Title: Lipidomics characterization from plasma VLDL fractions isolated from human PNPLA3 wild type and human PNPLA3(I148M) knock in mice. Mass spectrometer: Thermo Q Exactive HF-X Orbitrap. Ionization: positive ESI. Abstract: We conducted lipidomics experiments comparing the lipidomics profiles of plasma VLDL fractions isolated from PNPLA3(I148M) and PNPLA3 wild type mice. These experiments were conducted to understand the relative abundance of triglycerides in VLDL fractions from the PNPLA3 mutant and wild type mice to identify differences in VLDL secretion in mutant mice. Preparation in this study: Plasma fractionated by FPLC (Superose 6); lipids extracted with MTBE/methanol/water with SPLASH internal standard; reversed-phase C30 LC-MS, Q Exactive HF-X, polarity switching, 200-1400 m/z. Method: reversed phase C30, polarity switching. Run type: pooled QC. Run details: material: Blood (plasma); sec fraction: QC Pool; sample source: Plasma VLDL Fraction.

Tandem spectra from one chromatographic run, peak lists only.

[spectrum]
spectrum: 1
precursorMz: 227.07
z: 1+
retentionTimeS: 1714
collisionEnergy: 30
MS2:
53.38:0.61
55.20:0.57
65.99:0.59
71.46:0.66
112.98:0.65
207.09:0.58
224.87:1.00
224.88:0.77
225.11:0.67
225.12:0.73

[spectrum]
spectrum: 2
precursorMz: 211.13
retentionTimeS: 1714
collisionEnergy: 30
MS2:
63.40:0.87
65.88:0.94
65.95:0.99
68.70:1.00
72.57:0.83
73.44:0.84
90.60:0.87
101.21:0.83
138.60:0.97
166.28:0.89

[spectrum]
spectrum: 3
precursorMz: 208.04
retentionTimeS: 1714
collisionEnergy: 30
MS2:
50.81:0.93
62.99:1.00
68.09:0.89
68.13:0.88
68.30:0.87
74.10:0.92
83.75:0.95
97.39:0.96
138.83:0.90
167.24:0.89

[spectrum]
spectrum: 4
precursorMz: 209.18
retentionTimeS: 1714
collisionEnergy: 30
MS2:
56.89:0.82
58.68:0.81
60.14:1.00
63.46:0.96
71.45:0.86
71.58:0.83
105.86:0.81
142.86:0.98
146.97:0.92
150.81:0.81

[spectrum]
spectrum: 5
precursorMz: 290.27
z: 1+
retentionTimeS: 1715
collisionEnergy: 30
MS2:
61.18:0.66
66.00:0.86
66.08:0.64
114.95:0.65
142.74:0.66
157.62:0.70
183.85:0.75
223.48:1.00
225.11:0.85
260.40:0.64

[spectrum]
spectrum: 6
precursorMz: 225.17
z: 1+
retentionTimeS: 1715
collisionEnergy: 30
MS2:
55.65:0.93
58.34:0.86
60.24:0.88
63.01:1.00
73.96:0.90
77.03:0.88
98.08:0.86
176.36:0.88
188.62:0.88
225.25:0.86

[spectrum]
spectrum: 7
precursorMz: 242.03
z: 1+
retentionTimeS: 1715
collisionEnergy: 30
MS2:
64.84:0.34
65.35:0.36
68.10:0.39
69.57:0.34
84.47:0.34
86.11:0.34
112.98:0.47
215.36:0.39
223.86:1.00
225.20:0.38

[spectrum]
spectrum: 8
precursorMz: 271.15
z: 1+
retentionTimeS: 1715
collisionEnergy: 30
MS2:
53.19:0.81
54.91:0.86
63.38:0.80
71.55:0.88
92.02:0.90
223.84:0.84
223.85:0.85
241.68:1.00
243.27:0.91
262.95:0.82

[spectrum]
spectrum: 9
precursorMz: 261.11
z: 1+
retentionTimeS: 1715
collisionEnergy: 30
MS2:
63.03:0.14
68.20:0.16
68.26:0.17
68.26:0.17
71.08:0.15
74.06:0.14
74.13:0.18
108.03:0.14
220.78:0.31
220.79:1.00

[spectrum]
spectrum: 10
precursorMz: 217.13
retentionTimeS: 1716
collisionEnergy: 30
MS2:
80.48:0.85
87.76:1.00
98.82:0.84
100.81:0.75
101.00:0.89
102.10:0.81
124.94:0.79
138.12:0.81
146.55:0.92
161.32:0.78

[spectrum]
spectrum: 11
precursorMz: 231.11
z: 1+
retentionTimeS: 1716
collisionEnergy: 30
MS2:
60.02:0.35
62.39:0.33
64.88:0.43
67.46:0.32
67.57:0.34
67.60:0.32
70.53:0.32
86.83:0.32
221.93:1.00
221.94:0.66

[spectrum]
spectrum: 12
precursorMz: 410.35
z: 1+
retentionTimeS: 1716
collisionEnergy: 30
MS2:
53.83:0.52
55.79:0.55
65.45:0.57
68.22:0.53
198.77:0.55
214.92:0.55
221.92:1.00
221.93:0.99
225.11:0.67
308.18:0.62
